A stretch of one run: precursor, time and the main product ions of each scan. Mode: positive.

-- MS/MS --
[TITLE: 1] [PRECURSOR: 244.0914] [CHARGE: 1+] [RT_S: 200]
# mz Abund
201.9909 1000
160.9645 760
178.9748 633
61.0401 600
132.9694 597
116.9743 340
203.0654 235
173.9958 207
155.9849 191
150.9800 191

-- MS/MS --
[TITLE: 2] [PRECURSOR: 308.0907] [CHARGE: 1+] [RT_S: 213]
# mz Abund
267.1310 1000
290.0804 458
250.1042 376
308.0899 165
268.1345 124
291.0840 102
61.0401 83
262.0854 83
251.1081 53
291.1306 49

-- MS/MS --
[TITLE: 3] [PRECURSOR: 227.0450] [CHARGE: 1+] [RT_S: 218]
# mz Abund
186.0184 1000
163.0025 819
84.9597 481
144.9919 422
98.9863 178
116.9970 143
186.9560 136
125.9860 93
181.0132 87
227.0456 76

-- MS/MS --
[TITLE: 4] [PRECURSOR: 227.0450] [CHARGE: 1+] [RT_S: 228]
# mz Abund
186.0184 1000
163.0025 837
84.9597 488
144.9918 480
98.9865 189
116.9969 117
186.9558 117
125.9862 111
204.0293 102
227.0450 84

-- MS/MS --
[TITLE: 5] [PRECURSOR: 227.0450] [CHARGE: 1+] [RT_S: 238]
# mz Abund
186.0184 1000
163.0025 781
84.9597 438
144.9919 434
98.9866 191
125.9862 136
116.9969 108
135.0076 80
181.0130 76
227.0452 75

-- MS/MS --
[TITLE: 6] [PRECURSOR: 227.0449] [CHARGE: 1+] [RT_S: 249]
# mz Abund
186.0184 1000
163.0025 714
84.9597 460
144.9918 450
98.9866 146
125.9859 123
116.9970 110
184.9854 86
102.9701 82
186.9556 81

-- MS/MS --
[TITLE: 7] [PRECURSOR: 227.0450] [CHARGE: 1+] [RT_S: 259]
# mz Abund
186.0184 1000
163.0025 641
144.9919 426
84.9597 407
98.9864 169
116.9970 127
125.9860 106
140.0128 100
227.0450 87
102.9700 73

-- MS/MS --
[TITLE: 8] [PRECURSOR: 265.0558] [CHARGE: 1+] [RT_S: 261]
# mz Abund
224.0723 1000
186.0185 837
163.0027 621
177.9671 557
56.9652 505
144.9921 419
205.0244 406
210.0043 392
218.9937 346
83.0604 340

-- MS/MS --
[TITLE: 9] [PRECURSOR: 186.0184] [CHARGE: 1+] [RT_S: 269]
# mz Abund
146.0601 1000
144.9822 368
64.0162 294
104.0456 274
121.9662 268
61.0401 200
126.0910 199
76.0395 137
88.0216 44
144.0647 43

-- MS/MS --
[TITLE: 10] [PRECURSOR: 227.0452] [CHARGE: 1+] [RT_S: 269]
# mz Abund
186.0185 1000
163.0026 588
144.9919 368
84.9598 361
125.9862 127
98.9865 125
184.9859 106
186.9560 93
140.0132 90
227.0451 87

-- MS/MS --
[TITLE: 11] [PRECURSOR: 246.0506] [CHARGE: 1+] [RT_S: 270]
# mz Abund
186.0186 1000
163.0026 576
144.9920 486
124.0869 327
84.9598 213
98.9866 147
177.9675 96
205.0243 95
116.9970 92
227.0446 85

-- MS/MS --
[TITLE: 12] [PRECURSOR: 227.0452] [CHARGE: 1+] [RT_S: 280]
# mz Abund
186.0186 1000
163.0026 534
144.9920 366
84.9598 342
184.9852 179
125.9860 130
186.9811 127
227.0450 123
98.9867 122
116.9972 117

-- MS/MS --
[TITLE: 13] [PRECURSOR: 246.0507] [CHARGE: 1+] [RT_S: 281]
# mz Abund
186.0185 1000
163.0026 506
124.0869 398
144.9921 363
84.9597 224
203.9916 185
98.9868 133
205.0237 119
205.9871 113
160.0013 107

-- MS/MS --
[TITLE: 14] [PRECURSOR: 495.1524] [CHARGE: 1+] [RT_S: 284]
# mz Abund
495.1514 1000
453.1874 344
392.6907 67
160.1724 53

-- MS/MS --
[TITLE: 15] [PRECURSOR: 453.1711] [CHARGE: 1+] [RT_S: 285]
# mz Abund
453.1749 1000
371.1619 181
61.0400 61
251.7987 54
102.9334 52

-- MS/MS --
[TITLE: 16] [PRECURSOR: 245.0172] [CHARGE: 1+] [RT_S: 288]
# mz Abund
186.0186 1000
203.9913 709
163.0026 475
144.9920 367
180.9750 286
136.9855 234
84.9596 228
160.0009 214
205.0240 117
61.0401 111

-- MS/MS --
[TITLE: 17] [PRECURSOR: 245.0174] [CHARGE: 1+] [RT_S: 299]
# mz Abund
203.9914 1000
160.0016 426
136.9853 351
186.0187 341
180.9751 281
245.0173 186
132.9909 162
163.0023 153
162.9645 132
61.0402 118

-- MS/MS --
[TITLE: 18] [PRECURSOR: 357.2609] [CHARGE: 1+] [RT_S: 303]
# mz Abund
357.2610 1000
90.9767 391
145.9900 35
269.0176 33
322.8448 33
119.0750 32
102.8680 31
67.0875 30
61.0606 25

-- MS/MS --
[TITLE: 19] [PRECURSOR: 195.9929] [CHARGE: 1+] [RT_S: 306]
# mz Abund
154.9901 1000
113.9636 706
131.9742 177
72.9373 85
153.9932 64
156.1020 42

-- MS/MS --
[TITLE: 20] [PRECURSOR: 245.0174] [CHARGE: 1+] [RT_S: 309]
# mz Abund
203.9912 1000
160.0015 413
180.9751 268
136.9854 250
245.0174 207
162.9068 199
199.0124 143
132.9905 103
201.9912 102
202.9923 91

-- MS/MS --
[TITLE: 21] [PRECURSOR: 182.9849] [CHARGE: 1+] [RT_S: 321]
# mz Abund
61.0400 1000
141.9833 965
118.9670 284
139.9879 245
142.0262 152
121.0150 67
162.0416 67
130.0199 62
113.9639 48
134.9855 43

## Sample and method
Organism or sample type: Rattus norvegicus
MS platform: Q Exactive
Preparation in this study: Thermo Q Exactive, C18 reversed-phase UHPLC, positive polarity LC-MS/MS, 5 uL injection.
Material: urine
Method: C18 RP-UHPLC, Q Exactive, positive mode
Tags: Urine, Plasma, metabolomics
